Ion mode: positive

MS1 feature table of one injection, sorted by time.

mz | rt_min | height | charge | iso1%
311.001 | 4.19 | 4.2e4 | - | -
376.038 | 4.22 | 6.2e4 | 1 | 14
309.004 | 4.24 | 4.5e4 | - | -
235.180 | 4.27 | 1.8e5 | - | -
311.995 | 4.55 | 8.1e4 | 1 | 20
376.038 | 4.55 | 5.6e4 | 1 | 16
307.998 | 4.55 | 5.2e4 | - | -
311.001 | 4.55 | 4.4e4 | - | -
309.004 | 4.55 | 3.8e4 | 1 | 7
376.038 | 5.00 | 3.7e4 | - | -
376.038 | 5.13 | 4.6e4 | - | -
311.995 | 5.13 | 4.2e4 | - | -
235.180 | 5.36 | 1.5e5 | - | -
311.995 | 5.36 | 5.6e4 | - | -
311.995 | 5.64 | 5.4e4 | 1 | 20
376.038 | 5.64 | 5.4e4 | - | -
311.995 | 6.07 | 4.8e4 | - | -
378.043 | 6.13 | 8.7e5 | - | -
609.271 | 6.13 | 1.9e5 | - | -
609.310 | 6.13 | 1.8e5 | - | -
378.034 | 6.16 | 8.6e4 | - | -
162.557 | 6.18 | 1.0e5 | - | -
543.132 | 6.18 | 4.8e4 | - | -
325.101 | 6.18 | 3.7e4 | - | -
325.117 | 6.22 | 2.6e5 | - | -
325.119 | 6.25 | 9.6e4 | - | -
427.095 | 6.25 | 8.6e4 | - | -
384.150 | 6.25 | 6.1e4 | - | -
342.139 | 6.25 | 5.3e4 | - | -
162.554 | 6.27 | 5.5e4 | - | -
162.556 | 6.27 | 4.6e4 | - | -
1189.432 | 6.29 | 5.8e4 | 1 | 59
276.119 | 6.39 | 3.8e5 | - | -
381.079 | 6.39 | 3.3e5 | 1 | 16
494.153 | 6.39 | 2.5e5 | 1 | 24
276.117 | 6.39 | 9.2e4 | - | -
276.114 | 6.39 | 5.7e4 | - | -
458.186 | 6.41 | 3.5e5 | 1 | 27
618.234 | 6.41 | 2.8e5 | 1 | 21
723.195 | 6.41 | 2.1e5 | 1 | 25
503.208 | 6.41 | 1.1e5 | 1 | 18
703.269 | 6.41 | 8.4e4 | - | -
475.177 | 6.41 | 6.1e4 | - | -
446.186 | 6.41 | 5.1e4 | - | -
381.070 | 6.41 | 4.4e4 | - | -
157.096 | 6.41 | 4.2e4 | - | -
783.216 | 6.41 | 3.9e4 | - | -
800.302 | 6.41 | 3.9e4 | - | -
522.202 | 6.44 | 7.8e4 | - | -
343.123 | 6.44 | 7.6e4 | - | -
1065.311 | 6.44 | 7.2e4 | 1 | 36
432.170 | 6.44 | 5.3e4 | - | -
832.292 | 6.44 | 4.6e4 | - | -
490.176 | 6.47 | 3.4e5 | 1 | 13
1044.382 | 6.47 | 1.3e5 | 1 | 39
489.192 | 6.47 | 1.2e5 | 1 | 25
685.239 | 6.47 | 9.5e4 | - | -
490.170 | 6.47 | 5.2e4 | - | -
490.161 | 6.47 | 4.9e4 | - | -
325.113 | 6.49 | 3.2e5 | - | -
360.150 | 6.52 | 6.4e5 | 1 | 14
702.265 | 6.52 | 3.7e5 | - | -
264.071 | 6.52 | 3.4e5 | 1 | 12
504.192 | 6.52 | 1.7e5 | - | -
606.187 | 6.52 | 5.9e4 | - | -
702.235 | 6.52 | 4.8e4 | - | -
432.171 | 6.52 | 4.8e4 | - | -
623.213 | 6.55 | 1.0e5 | - | -
264.069 | 6.55 | 5.7e4 | - | -
264.066 | 6.55 | 5.3e4 | - | -
147.076 | 6.55 | 4.9e4 | - | -
222.097 | 6.55 | 4.7e4 | - | -
236.184 | 6.55 | 3.7e4 | - | -
360.154 | 6.59 | 4.7e4 | - | -
377.041 | 6.59 | 4.7e4 | - | -
644.143 | 6.59 | 4.7e4 | - | -
147.076 | 6.65 | 4.2e4 | - | -
381.079 | 6.67 | 1.8e5 | - | -
377.041 | 6.70 | 4.8e4 | - | -
380.032 | 6.72 | 7.8e4 | 1 | 23
325.113 | 6.72 | 6.7e4 | - | -
242.077 | 6.72 | 4.5e4 | - | -
242.087 | 6.75 | 1.2e5 | - | -
263.016 | 6.75 | 1.0e5 | - | -
1118.720 | 6.78 | 4.9e4 | - | -
811.417 | 6.78 | 4.5e4 | - | -
223.554 | 6.88 | 3.7e4 | - | -
159.113 | 6.91 | 4.3e5 | - | -
541.118 | 6.91 | 2.1e5 | - | -
130.086 | 6.91 | 1.7e5 | - | -
159.112 | 6.91 | 1.3e5 | - | -
1495.767 | 6.91 | 1.2e5 | - | -
342.139 | 6.91 | 1.2e5 | - | -
348.070 | 6.91 | 1.1e5 | - | -
171.112 | 6.91 | 9.3e4 | - | -
1139.652 | 6.91 | 5.8e4 | - | -
159.111 | 6.94 | 7.8e4 | - | -
460.202 | 6.97 | 4.4e4 | - | -
379.038 | 7.05 | 3.9e4 | - | -
377.041 | 7.14 | 5.6e4 | - | -
